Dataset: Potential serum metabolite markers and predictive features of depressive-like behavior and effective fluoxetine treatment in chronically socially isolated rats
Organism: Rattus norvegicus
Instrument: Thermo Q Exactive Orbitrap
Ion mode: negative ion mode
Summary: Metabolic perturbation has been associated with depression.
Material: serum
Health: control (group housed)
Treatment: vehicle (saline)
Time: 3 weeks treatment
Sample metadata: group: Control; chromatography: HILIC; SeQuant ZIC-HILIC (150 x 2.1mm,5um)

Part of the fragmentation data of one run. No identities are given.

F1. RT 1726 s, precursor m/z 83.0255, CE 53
moz = [83.0255,79.1474,73.6188,58.3665]
intensity = [1.000,0.400,0.371,0.347]

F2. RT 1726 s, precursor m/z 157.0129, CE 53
moz = [89.0251,142.0247,105.9692,55.0648,60.8944]
intensity = [1.000,0.350,0.350,0.325,0.291]

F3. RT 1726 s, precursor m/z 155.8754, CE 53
moz = [147.1460,57.9756,135.9840,151.0826]
intensity = [1.000,0.979,0.978,0.859]

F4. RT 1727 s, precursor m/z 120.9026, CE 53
moz = [112.2768,105.2908,72.8985,70.8264,53.1823]
intensity = [1.000,0.954,0.936,0.827,0.802]

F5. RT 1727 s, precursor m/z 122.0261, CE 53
moz = [61.9882,116.6122]
intensity = [1.000,0.187]

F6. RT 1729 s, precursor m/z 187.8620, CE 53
moz = [141.8694,61.9883,159.8798,103.9914,89.0461,89.0523,62.9147]
intensity = [1.000,0.771,0.600,0.175,0.162,0.140,0.102]

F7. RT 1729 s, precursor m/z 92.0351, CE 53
moz = [92.0353,53.5258,66.3716,85.0504,71.9724]
intensity = [1.000,0.195,0.183,0.179,0.178]

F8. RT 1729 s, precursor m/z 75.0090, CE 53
moz = [75.0091,55.8099,57.4214]
intensity = [1.000,0.250,0.221]

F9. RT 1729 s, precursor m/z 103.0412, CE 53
moz = [103.0410,65.9655,70.0909,57.0341]
intensity = [1.000,0.479,0.432,0.423]

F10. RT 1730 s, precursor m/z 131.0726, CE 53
moz = [67.7060,87.6302,56.7259,52.0096,50.9464]
intensity = [1.000,0.991,0.809,0.808,0.806]

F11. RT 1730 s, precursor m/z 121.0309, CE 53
moz = [121.0310,81.1386,71.8701,55.1145]
intensity = [1.000,0.489,0.372,0.341]

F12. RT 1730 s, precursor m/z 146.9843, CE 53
moz = [61.9883,89.0250]
intensity = [1.000,0.056]

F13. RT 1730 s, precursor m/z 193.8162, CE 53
moz = [158.8483,104.4253,122.6236,57.7165,52.6278,118.2126,78.6305,54.6054]
intensity = [1.000,0.866,0.838,0.680,0.669,0.661,0.650,0.533]

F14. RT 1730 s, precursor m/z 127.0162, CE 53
moz = [82.9467,91.9725,112.6929,59.3085,60.9182,62.1489]
intensity = [1.000,0.788,0.728,0.707,0.669,0.650]

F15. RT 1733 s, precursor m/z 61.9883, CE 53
moz = [61.9883]
intensity = [1.000]

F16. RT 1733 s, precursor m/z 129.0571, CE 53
moz = [99.4673,91.1254,101.0736,90.3405,55.6272,55.9418,67.2950]
intensity = [1.000,0.963,0.925,0.868,0.846,0.785,0.757]

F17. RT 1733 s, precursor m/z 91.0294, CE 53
moz = [91.0296,76.7817,58.8791,70.2922]
intensity = [1.000,0.794,0.674,0.605]

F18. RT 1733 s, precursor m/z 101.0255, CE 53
moz = [75.8166,80.9059,51.3792]
intensity = [1.000,0.919,0.850]

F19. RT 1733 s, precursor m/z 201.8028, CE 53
moz = [164.8368,107.9757,184.9681,185.6956,114.5841,187.2968,76.7448,70.4509,69.5508,52.5925]
intensity = [1.000,0.648,0.569,0.549,0.541,0.534,0.510,0.473,0.458,0.411]

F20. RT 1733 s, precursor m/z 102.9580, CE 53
moz = [91.6967,75.9844,91.9757,86.3177]
intensity = [1.000,0.939,0.921,0.914]

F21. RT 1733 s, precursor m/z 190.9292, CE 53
moz = [131.0654,109.0324,140.9317,60.9607]
intensity = [1.000,0.960,0.909,0.864]

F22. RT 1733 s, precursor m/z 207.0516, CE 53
moz = [145.4543,124.7213,78.5029,76.3553,60.6745,107.0187,124.8577,80.6807]
intensity = [1.000,0.961,0.953,0.865,0.846,0.839,0.829,0.765]

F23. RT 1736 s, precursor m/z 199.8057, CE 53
moz = [164.8367,162.8401,199.8062,105.8452,116.9742,75.9142]
intensity = [1.000,0.939,0.455,0.174,0.161,0.156]

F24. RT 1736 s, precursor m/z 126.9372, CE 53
moz = [94.1446,78.4507,104.0970]
intensity = [1.000,0.965,0.874]

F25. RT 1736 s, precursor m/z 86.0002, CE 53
moz = [86.0003,78.8006]
intensity = [1.000,0.201]

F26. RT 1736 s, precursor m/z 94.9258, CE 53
moz = [62.0452,64.3336]
intensity = [1.000,0.839]

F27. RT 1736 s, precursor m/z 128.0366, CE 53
moz = [100.8217,58.6939,50.3879]
intensity = [1.000,0.944,0.925]

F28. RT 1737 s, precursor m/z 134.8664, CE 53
moz = [134.8668,129.9621,116.8695]
intensity = [1.000,0.394,0.391]

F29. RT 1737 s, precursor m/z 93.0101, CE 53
moz = [65.0146,69.2380,55.9426]
intensity = [1.000,0.471,0.456]

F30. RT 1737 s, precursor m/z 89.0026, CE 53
moz = [71.0140,87.0092]
intensity = [1.000,0.585]

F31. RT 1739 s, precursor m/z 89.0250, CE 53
moz = [89.0250,71.0139,87.0093]
intensity = [1.000,0.031,0.025]

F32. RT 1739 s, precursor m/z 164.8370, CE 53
moz = [164.8372,149.7655,62.7815,139.0454,52.1973,55.8705]
intensity = [1.000,0.561,0.540,0.470,0.450,0.396]

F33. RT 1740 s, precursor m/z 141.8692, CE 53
moz = [112.6101,78.1262,54.2550,50.8731,50.0029]
intensity = [1.000,0.909,0.875,0.804,0.779]

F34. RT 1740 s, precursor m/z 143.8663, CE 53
moz = [132.0785,74.0352,61.2130,51.9263]
intensity = [1.000,0.828,0.806,0.796]

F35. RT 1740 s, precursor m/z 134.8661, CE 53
moz = [134.8668,106.5690,57.2698,59.2775]
intensity = [1.000,0.444,0.333,0.320]

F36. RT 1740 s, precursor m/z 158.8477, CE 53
moz = [149.4691,87.2352,74.6657,76.9652,60.0206]
intensity = [1.000,0.856,0.798,0.763,0.744]

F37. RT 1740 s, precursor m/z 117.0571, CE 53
moz = [99.9268,81.8615,81.4581,92.8116,64.7842]
intensity = [1.000,0.174,0.168,0.165,0.160]

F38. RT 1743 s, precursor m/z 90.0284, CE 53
moz = [90.0284,58.1434,52.9053]
intensity = [1.000,0.115,0.089]

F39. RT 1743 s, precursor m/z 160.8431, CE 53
moz = [160.8438,81.6384,66.7961,125.5928,54.3286,59.9003,67.2756]
intensity = [1.000,0.129,0.127,0.117,0.112,0.109,0.104]

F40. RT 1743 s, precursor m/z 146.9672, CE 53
moz = [61.9882]
intensity = [1.000]

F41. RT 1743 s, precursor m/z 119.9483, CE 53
moz = [61.9883,67.4091,78.3482,61.7046]
intensity = [1.000,0.084,0.082,0.069]

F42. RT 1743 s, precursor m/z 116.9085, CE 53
moz = [99.9270,65.2232,84.6804,70.9628]
intensity = [1.000,0.174,0.167,0.163]

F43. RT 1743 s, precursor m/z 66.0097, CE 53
moz = [66.0098,55.1412,57.3180,53.6980,60.6016]
intensity = [1.000,0.052,0.049,0.049,0.047]

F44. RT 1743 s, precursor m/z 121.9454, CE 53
moz = [61.9883,81.9099,71.0616,104.1198]
intensity = [1.000,0.203,0.170,0.170]

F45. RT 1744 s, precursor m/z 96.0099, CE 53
moz = [68.0140,50.0032,73.0742,90.0012,74.0508]
intensity = [1.000,0.659,0.606,0.565,0.537]

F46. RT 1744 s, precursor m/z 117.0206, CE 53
moz = [99.9268,73.0300,57.0907,52.4132]
intensity = [1.000,0.147,0.127,0.121]

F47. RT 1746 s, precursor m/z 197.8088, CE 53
moz = [162.8401,160.8434,197.8086,126.8316]
intensity = [1.000,0.429,0.393,0.068]

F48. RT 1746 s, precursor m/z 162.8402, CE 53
moz = [162.8403,136.4876,83.9155,88.2449,61.5845,57.5320,59.6421,69.3729,68.3846]
intensity = [1.000,0.111,0.104,0.101,0.099,0.097,0.097,0.096,0.095]

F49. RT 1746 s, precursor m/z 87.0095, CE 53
moz = [68.7374,54.7992,60.7500,53.4245]
intensity = [1.000,0.939,0.815,0.773]

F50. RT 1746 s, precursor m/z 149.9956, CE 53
moz = [106.0057,72.3299]
intensity = [1.000,0.636]

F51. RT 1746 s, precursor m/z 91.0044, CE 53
moz = [59.1922,84.3675,57.8684,70.2057]
intensity = [1.000,0.849,0.819,0.770]
